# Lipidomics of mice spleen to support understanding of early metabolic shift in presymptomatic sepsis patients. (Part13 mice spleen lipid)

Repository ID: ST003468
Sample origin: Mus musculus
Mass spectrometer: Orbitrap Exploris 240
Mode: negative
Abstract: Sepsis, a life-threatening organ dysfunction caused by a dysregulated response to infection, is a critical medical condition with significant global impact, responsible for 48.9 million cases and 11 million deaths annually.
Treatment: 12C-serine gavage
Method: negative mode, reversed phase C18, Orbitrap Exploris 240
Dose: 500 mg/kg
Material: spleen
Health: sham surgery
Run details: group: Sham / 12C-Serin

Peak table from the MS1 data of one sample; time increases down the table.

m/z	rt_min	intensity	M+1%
1070.145	10.51	1.5e5	-
1086.250	10.51	1.5e5	-
1059.232	10.51	1.4e5	95
1132.121	10.51	1.3e5	-
491.359	10.51	1.2e5	-
730.178	10.51	1.1e5	-
1193.158	10.51	1.1e5	-
982.465	10.51	1.0e5	-
240.059	10.52	8.0e5	13
1166.121	10.52	7.4e5	78
224.027	10.52	6.3e5	16
225.025	10.52	5.3e5	-
1050.251	10.52	2.6e5	-
1026.147	10.52	2.0e5	-
1139.145	10.52	2.0e5	-
1153.130	10.52	1.9e5	63
1130.176	10.52	1.8e5	-
1026.108	10.52	1.7e5	203
1100.459	10.52	1.6e5	-
1184.126	10.52	1.5e5	-
957.465	10.52	1.5e5	-
1115.221	10.52	1.4e5	-
970.439	10.52	1.4e5	-
948.455	10.52	1.2e5	-
1142.226	10.52	1.1e5	-
981.466	10.52	9.8e4	-
824.497	10.54	3.9e5	57
1032.470	10.54	3.5e5	-
1137.246	10.54	3.3e5	90
1112.148	10.54	2.5e5	-
1145.084	10.54	2.3e5	-
1141.085	10.54	2.1e5	-
750.543	10.54	1.8e5	-
390.095	10.54	1.7e5	-
1110.178	10.54	1.6e5	-
1095.441	10.54	1.5e5	-
955.460	10.54	1.1e5	81
949.510	10.54	1.1e5	-
1047.240	10.55	3.8e5	53
1146.199	10.55	3.0e5	-
1177.151	10.55	2.5e5	-
744.545	10.55	1.7e5	-
1022.445	10.55	1.4e5	-
1109.180	10.55	1.3e5	-
908.464	10.55	1.2e5	-
596.102	10.56	2.2e5	59
1102.117	10.56	2.0e5	-
1102.211	10.56	1.9e5	-
966.490	10.56	1.8e5	-
1155.133	10.56	1.7e5	-
1149.197	10.56	1.4e5	-
299.044	10.56	1.2e5	-
1142.084	10.57	3.8e5	98
1139.234	10.57	3.1e5	-
953.128	10.57	1.7e5	73
1137.145	10.57	1.6e5	100
1069.144	10.57	1.5e5	-
434.872	10.57	1.3e5	-
595.101	10.58	3.3e5	-
1026.170	10.58	2.6e5	-
1129.111	10.58	2.3e5	-
1027.144	10.58	1.8e5	61
1151.125	10.58	1.5e5	-
1253.182	10.58	1.4e5	-
1067.220	10.58	1.3e5	-
1149.124	10.58	1.2e5	-
743.542	10.59	4.9e5	-
1111.106	10.59	4.8e5	-
1140.083	10.59	2.2e5	-
810.525	10.59	1.0e5	-
922.512	10.62	1.3e5	64
1160.150	10.62	9.9e4	-
1130.111	10.63	2.3e5	98
1140.223	10.63	1.5e5	-
1112.099	10.63	1.4e5	-
840.612	10.64	3.9e5	46
860.541	10.64	2.2e5	48
1128.113	10.64	1.4e5	-
990.499	10.64	1.0e5	-
304.914	10.67	7.2e5	-
896.154	10.68	1.4e5	54
803.105	10.69	1.1e5	76
965.195	10.70	3.0e5	96
893.155	10.71	3.3e5	81
875.145	10.71	1.5e5	73
1138.064	10.73	1.7e5	61
584.526	10.73	1.5e5	46
1136.064	10.74	1.0e5	102
818.591	10.83	1.1e5	-
832.567	10.87	1.9e5	-
866.627	10.88	1.6e5	56
986.048	10.88	1.1e5	68
894.538	10.88	1.0e5	46
977.152	10.90	1.2e5	74
996.077	10.90	1.1e5	-
940.484	10.91	1.3e5	48
988.046	10.91	1.2e5	76
810.527	10.92	3.6e5	51
743.139	10.93	2.3e5	70
239.949	10.95	3.3e5	-
